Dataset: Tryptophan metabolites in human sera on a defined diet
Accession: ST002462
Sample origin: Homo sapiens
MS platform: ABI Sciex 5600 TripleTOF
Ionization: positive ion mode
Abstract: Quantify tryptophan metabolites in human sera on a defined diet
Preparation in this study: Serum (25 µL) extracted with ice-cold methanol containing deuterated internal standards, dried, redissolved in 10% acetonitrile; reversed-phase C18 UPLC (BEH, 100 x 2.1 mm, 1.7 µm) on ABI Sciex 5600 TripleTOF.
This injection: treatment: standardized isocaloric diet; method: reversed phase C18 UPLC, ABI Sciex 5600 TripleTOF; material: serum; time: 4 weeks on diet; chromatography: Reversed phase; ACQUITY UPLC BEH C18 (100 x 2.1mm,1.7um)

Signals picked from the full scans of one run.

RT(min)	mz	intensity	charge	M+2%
13.46	261.177	2.0e2	-	-
13.46	291.226	1.3e2	-	-
13.49	277.245	6.3e2	-	-
13.49	366.338	5.8e2	-	-
13.49	344.354	5.3e2	-	-
13.49	415.318	5.1e2	-	-
13.49	414.280	3.2e2	-	-
13.49	255.258	3.0e2	-	-
13.49	367.343	2.7e2	-	-
13.49	332.271	1.9e2	-	-
13.49	402.316	1.5e2	2	-
13.49	199.188	1.2e2	-	-
13.53	366.272	5.4e2	-	-
13.53	251.189	4.1e2	-	-
13.53	108.090	3.9e2	-	-
13.53	159.153	3.0e2	-	-
13.53	161.147	1.4e2	-	-
13.57	283.298	3.7e2	-	-
13.57	433.317	3.0e2	-	-
13.57	165.179	2.4e2	-	-
13.57	382.269	2.1e2	-	-
13.57	289.283	2.1e2	-	-
13.57	489.406	1.8e2	-	-
13.57	409.302	1.7e2	-	-
13.57	170.169	1.6e2	-	-
13.57	311.252	1.5e2	-	-
13.57	361.205	1.2e2	-	-
13.61	53.016	4.3e2	-	-
13.61	55.044	3.8e2	-	-
13.61	378.305	3.3e2	-	-
13.61	393.337	3.3e2	-	-
13.61	324.325	3.2e2	-	-
13.61	212.222	3.2e2	-	-
13.61	344.255	3.0e2	-	-
13.61	234.115	8.0e1	-	-
13.65	431.435	5.7e2	-	-
13.65	494.886	5.5e2	-	-
13.65	365.234	4.4e2	-	-
13.65	491.905	3.7e2	-	-
13.65	326.340	3.5e2	-	-
13.65	361.314	3.4e2	-	-
13.65	269.239	3.0e2	-	-
13.65	223.191	3.0e2	-	-
13.65	449.340	2.8e2	-	-
13.65	343.168	2.7e2	-	-
13.65	368.224	2.5e2	-	-
13.65	445.415	2.3e2	-	-
13.65	432.357	2.3e2	-	-
13.65	420.364	2.0e2	-	-
13.65	455.380	1.5e2	-	-
13.65	207.195	1.5e2	-	-
13.65	239.262	9.6e1	-	-
13.69	214.202	4.5e2	-	-
13.69	334.346	3.3e2	-	-
13.69	469.889	2.8e2	-	-
13.69	197.173	2.6e2	-	-
13.72	198.205	6.2e2	-	-
13.72	464.363	5.4e2	-	-
13.72	266.201	5.2e2	-	-
13.72	415.368	4.7e2	-	-
13.72	334.253	4.6e2	-	-
13.72	222.203	3.6e2	-	-
13.72	343.285	3.1e2	-	-
13.72	371.203	2.6e2	-	-
13.72	343.371	2.4e2	-	-
13.72	361.276	2.0e2	-	-
13.72	340.360	1.7e2	-	-
13.72	179.160	1.6e2	-	-
13.72	224.223	1.3e2	-	-
13.72	359.339	1.3e2	-	-
13.76	193.177	5.8e2	-	-
13.76	175.165	5.0e2	-	-
13.76	52.021	3.9e2	-	-
13.76	163.163	3.7e2	-	-
13.76	191.162	3.6e2	-	-
13.76	173.149	3.5e2	-	-
13.76	181.176	3.1e2	-	-
13.76	179.196	2.7e2	-	-
13.76	95.092	2.2e2	-	-
13.76	184.187	1.8e2	-	-
13.76	417.844	1.7e2	-	-
13.76	147.129	1.6e2	-	-
13.76	149.146	1.5e2	-	-
13.76	121.111	1.3e2	-	-
13.76	81.075	1.3e2	-	-
13.76	151.161	1.1e2	-	-
13.76	137.144	1.1e2	-	-
13.76	210.206	1.1e2	-	-
13.80	291.679	5.0e2	-	-
13.80	237.210	2.2e2	-	-
13.80	338.309	1.5e2	-	-
13.88	255.259	4.8e2	-	-
13.88	337.290	4.4e2	-	-
13.88	414.834	4.1e2	-	-
13.88	237.246	4.1e2	-	-
13.88	384.304	3.4e2	-	-
13.88	486.359	3.3e2	-	-
13.88	349.223	2.7e2	-	-
13.88	418.318	2.1e2	-	-
13.88	406.821	1.9e2	-	-
13.88	219.232	1.7e2	-	-
13.88	423.318	1.7e2	-	-
13.88	327.237	1.0e2	-	-
13.92	381.268	4.7e2	-	-
13.92	456.668	4.1e2	-	-
13.92	412.825	3.5e2	-	-
13.92	411.817	3.4e2	-	-
13.92	419.362	3.1e2	-	-
13.92	471.680	3.0e2	-	-
13.92	392.819	2.8e2	-	-
13.92	477.377	2.2e2	-	-
13.92	349.229	2.1e2	-	-
13.92	203.185	2.0e2	-	-
13.92	423.819	2.0e2	-	-
13.92	493.368	2.0e2	-	-
13.92	449.338	1.9e2	-	-
13.92	309.240	1.7e2	-	-
13.92	126.972	1.2e2	-	-
13.92	384.872	1.1e2	-	-
13.92	279.122	7.7e1	-	-
13.95	498.915	3.9e2	-	-
13.95	407.325	2.9e2	-	-
13.95	335.255	2.8e2	-	-
13.95	312.290	2.5e2	-	-
13.95	499.706	2.1e2	-	-
13.95	265.207	1.9e2	-	-
13.95	465.368	1.9e2	-	-
13.95	189.168	1.9e2	-	-
13.99	479.877	4.3e2	-	-
13.99	341.352	4.0e2	-	-
13.99	441.987	3.7e2	-	-
13.99	476.897	3.2e2	-	-
13.99	364.323	3.0e2	-	-
13.99	221.140	2.8e2	-	-
13.99	251.264	1.6e2	-	-
13.99	115.974	9.1e1	-	-
13.99	173.169	8.9e1	-	-
14.03	410.809	5.5e2	-	-
14.03	385.797	5.3e2	-	-
14.03	217.127	4.7e2	-	-
14.03	155.121	3.9e2	-	-
14.03	372.400	3.3e2	-	-
14.03	150.141	2.8e2	-	-
14.03	453.362	2.7e2	-	-
14.03	249.210	2.7e2	-	-
14.03	455.384	2.2e2	-	-
14.03	247.216	2.1e2	-	-
14.03	311.184	2.1e2	-	-
14.03	145.135	1.8e2	-	-
14.03	220.204	1.5e2	-	-
14.03	379.291	1.3e2	-	-
14.03	358.346	1.3e2	-	-
14.03	351.217	1.3e2	-	-
14.07	443.859	6.1e2	-	-
14.07	293.239	3.8e2	-	-
14.07	253.242	2.4e2	-	-
14.11	313.272	3.1e2	-	-
14.11	464.359	1.2e2	-	-
14.15	276.664	5.5e2	-	-
14.22	410.304	6.3e2	-	-
14.22	452.360	5.9e2	-	-
14.22	421.843	5.1e2	-	-
14.22	487.379	4.5e2	-	-
14.22	269.238	4.0e2	-	-
14.22	421.327	3.7e2	-	-
14.22	163.091	2.7e2	-	-
14.22	463.394	1.4e2	-	-
14.22	92.044	7.3e1	-	-
14.26	313.269	5.6e2	-	-
14.26	447.398	5.3e2	-	-
14.26	391.400	3.7e2	-	-
14.26	399.824	3.3e2	-	-
14.26	476.018	3.2e2	-	-
14.26	497.909	2.7e2	-	-
14.26	386.299	2.5e2	-	-
14.26	469.378	2.4e2	-	-
14.26	491.030	2.3e2	-	-
14.26	489.042	1.5e2	-	-
14.26	358.305	1.5e2	-	-
14.30	322.298	3.6e2	-	-
14.30	80.055	2.9e2	-	-
14.30	461.673	2.4e2	-	-
14.30	124.975	2.2e2	-	-
14.30	413.830	2.0e2	-	-
14.30	351.288	2.0e2	-	-
14.30	349.223	1.9e2	-	-
14.30	398.807	1.7e2	-	-
14.30	235.188	1.2e2	-	-
14.34	91.061	6.2e2	-	-
14.34	303.265	5.0e2	-	-
14.34	446.662	4.7e2	3	-
14.34	493.334	4.2e2	-	-
14.34	343.285	4.0e2	-	-
14.34	350.265	3.3e2	-	-
14.34	431.985	3.1e2	-	-
14.34	449.416	3.0e2	-	-
14.34	483.907	3.0e2	-	-
14.34	361.209	3.0e2	-	-
14.34	460.354	2.8e2	-	-
14.34	491.357	2.7e2	-	-
14.34	363.296	2.4e2	-	-
14.34	454.015	2.1e2	-	-
14.34	337.202	1.8e2	-	-
14.34	415.404	1.7e2	-	-
14.34	423.817	1.6e2	-	-
14.34	416.328	1.4e2	-	-
14.34	84.002	1.2e2	-	-
14.34	257.255	9.3e1	-	-
14.38	283.431	6.2e2	-	-
14.41	371.232	5.8e2	-	-
14.41	353.218	5.2e2	-	-
14.41	475.392	3.9e2	2	-
14.41	462.350	3.6e2	-	-
14.41	315.253	2.8e2	-	-
14.41	291.261	1.9e2	-	-
14.41	372.400	1.6e2	-	-
14.41	273.287	1.3e2	-	-
14.45	393.266	4.8e2	-	-
14.45	300.314	4.0e2	-	-
14.45	453.378	4.0e2	2	-
14.45	399.357	3.2e2	-	-
14.45	170.170	1.8e2	-	-
14.45	495.905	1.6e2	-	-
14.45	292.262	1.3e2	-	-
14.45	455.317	1.1e2	-	-
14.49	472.883	6.3e2	2	-
14.49	464.872	3.4e2	-	-
14.49	495.365	3.1e2	3	-
14.49	469.374	2.5e2	-	-
14.49	461.890	2.5e2	-	-
14.49	427.338	2.4e2	-	-
14.49	403.321	2.3e2	-	-
14.49	167.051	1.0e2	-	-
14.49	221.174	8.0e1	-	-
14.53	279.189	6.0e2	-	-
14.53	291.299	4.8e2	-	-
14.53	245.251	4.6e2	-	-
14.53	450.868	3.8e2	-	-
14.53	287.230	3.6e2	-	-
14.53	172.149	3.2e2	-	-
14.53	493.717	1.9e2	3	-
14.53	479.034	1.7e2	-	-
14.53	189.181	1.1e2	-	-
14.53	139.124	9.9e1	-	-
14.53	391.371	7.3e1	-	-
14.53	229.219	6.5e1	-	-
14.57	297.275	6.3e2	-	-
14.57	489.338	5.5e2	-	-
14.57	442.351	4.2e2	2	-
14.57	207.195	2.2e2	-	-
14.57	317.283	1.9e2	-	-
14.57	309.238	1.8e2	-	-
14.57	443.356	1.8e2	-	-
14.57	461.377	1.7e2	-	-
14.57	431.862	1.3e2	-	-
14.57	368.292	1.1e2	-	-
14.61	255.258	4.9e2	-	-
14.61	52.021	3.4e2	-	-
14.61	53.016	3.4e2	-	-
14.61	249.210	2.7e2	-	-
14.61	466.345	2.1e2	-	-
14.61	379.321	1.5e2	-	-
14.61	439.875	1.4e2	-	-
14.64	389.312	5.3e2	-	-
14.64	342.317	4.8e2	2	-
14.64	307.297	4.4e2	1	-
14.64	354.234	4.2e2	-	-
14.64	487.351	4.0e2	-	-
14.64	397.261	4.0e2	-	-
14.64	305.191	3.8e2	-	-
14.64	343.169	3.7e2	-	-
14.64	369.237	3.6e2	-	-
14.64	261.174	3.6e2	-	-
14.64	186.076	3.5e2	-	-
14.64	385.352	3.3e2	-	-
14.64	356.230	3.2e2	-	-
14.64	255.261	3.2e2	-	-
14.64	393.339	3.1e2	-	-
14.64	411.814	3.1e2	-	-
14.64	385.878	3.1e2	-	-
14.64	420.339	2.9e2	2	-
14.64	355.150	2.9e2	-	-
14.64	371.142	2.8e2	-	-
14.64	363.290	2.7e2	-	-
14.64	295.227	2.7e2	-	-
14.64	217.128	2.7e2	-	-
14.64	365.313	2.6e2	-	-
14.64	408.330	2.6e2	-	-
14.64	428.852	2.6e2	-	-
14.64	461.385	2.5e2	-	-
14.64	351.342	2.4e2	-	-
14.64	209.174	2.1e2	-	-
14.64	225.208	2.0e2	-	-
14.64	241.277	1.7e2	-	-
14.64	235.231	1.6e2	-	-
14.64	118.096	1.5e2	-	-
14.64	267.260	1.4e2	-	-
14.64	123.127	1.4e2	-	-
14.64	367.341	1.3e2	-	-
14.64	255.223	1.3e2	-	-
14.64	113.142	1.3e2	-	-
14.64	136.074	1.3e2	-	-
14.64	490.390	1.2e2	-	-
14.64	356.336	1.2e2	-	-
14.64	271.219	1.2e2	-	-
14.64	314.184	9.6e1	-	-
14.64	383.863	9.1e1	-	-
14.64	215.148	9.1e1	-	-
14.64	90.514	8.5e1	-	-
14.64	256.291	8.3e1	-	-
14.64	175.165	8.3e1	-	-
14.64	100.964	7.8e1	-	-
14.68	495.295	2.7e2	-	-
14.68	228.219	2.5e2	-	-
14.68	407.391	1.4e2	-	-
14.68	464.693	8.3e1	-	-
14.72	431.331	6.2e2	2	-
14.72	481.360	1.6e2	-	-
14.72	466.013	1.5e2	-	-
14.72	393.255	9.9e1	-	-
14.72	436.397	8.7e1	-	-
14.72	275.193	8.3e1	-	-
14.76	200.185	6.4e2	-	-
14.76	359.336	3.9e2	-	-
14.76	451.336	2.6e2	3	-
14.76	436.658	1.4e2	-	-
14.76	126.971	1.1e2	-	-
14.76	84.003	8.2e1	-	-
14.76	373.314	7.9e1	-	-
14.76	84.966	5.2e1	-	-
14.80	491.388	1.3e2	-	-
14.80	355.325	1.2e2	-	-
14.80	395.373	1.2e2	-	-
14.80	383.335	1.1e2	-	-
14.80	211.190	9.1e1	-	-
14.84	482.400	3.1e2	-	-
14.84	329.284	1.8e2	-	-
14.84	229.224	8.4e1	-	-
14.84	121.111	8.1e1	-	-
14.84	388.296	6.5e1	-	-
14.84	103.964	6.1e1	-	-
14.84	253.207	5.0e1	-	-
14.87	385.301	6.0e2	-	-
14.87	497.402	4.3e2	-	-
14.87	498.389	3.3e2	-	-
14.87	452.366	2.9e2	-	-
14.87	323.293	2.2e2	-	-
14.87	250.204	1.9e2	-	-
14.87	226.203	1.9e2	-	-
14.87	490.913	1.7e2	-	-
14.87	321.239	1.5e2	-	-
14.87	184.152	1.2e2	-	-
14.87	339.384	1.2e2	-	-
14.87	498.723	1.2e2	3	-
14.87	492.714	1.1e2	-	-
14.87	435.358	9.3e1	-	-
14.87	437.329	8.7e1	-	-
14.87	220.204	7.7e1	-	-
14.91	179.160	6.1e2	-	-
14.91	149.146	3.8e2	-	-
14.91	161.148	3.6e2	-	-
14.91	194.173	3.1e2	-	-
14.91	399.309	1.9e2	-	-
14.91	399.817	1.5e2	-	-
14.91	363.203	1.1e2	-	-
14.91	164.159	9.0e1	-	-
14.91	56.015	5.5e1	-	-
14.95	371.362	5.7e2	-	-
14.95	385.250	5.4e2	-	-
14.95	240.258	5.1e2	-	-
14.95	294.275	4.7e2	-	-
14.95	451.361	4.4e2	-	-
14.95	251.227	4.2e2	-	-
14.95	422.810	4.2e2	2	-
14.95	471.377	4.0e2	-	-
14.95	124.097	4.0e2	-	-
14.95	184.091	3.7e2	-	-
14.95	257.202	3.5e2	-	-
14.95	361.208	3.5e2	-	-
14.95	220.135	3.3e2	-	-
14.95	236.190	3.3e2	-	-
14.95	425.832	3.3e2	-	-
14.95	409.815	3.1e2	-	-
14.95	447.434	3.0e2	-	-
14.95	343.231	2.9e2	-	-
14.95	425.329	2.9e2	-	-
14.95	387.300	2.9e2	-	-
14.95	406.384	2.8e2	-	-
14.95	311.184	2.7e2	-	-
14.95	335.293	2.3e2	-	-
14.95	383.359	2.3e2	-	-
14.95	295.280	2.2e2	-	-
14.95	402.818	2.0e2	-	-
14.95	356.331	2.0e2	-	-
14.95	459.305	2.0e2	-	-
14.95	299.204	1.9e2	-	-
14.95	181.176	1.9e2	-	-
14.95	124.975	1.7e2	-	-
14.95	273.198	1.7e2	-	-
14.95	483.707	1.6e2	-	-
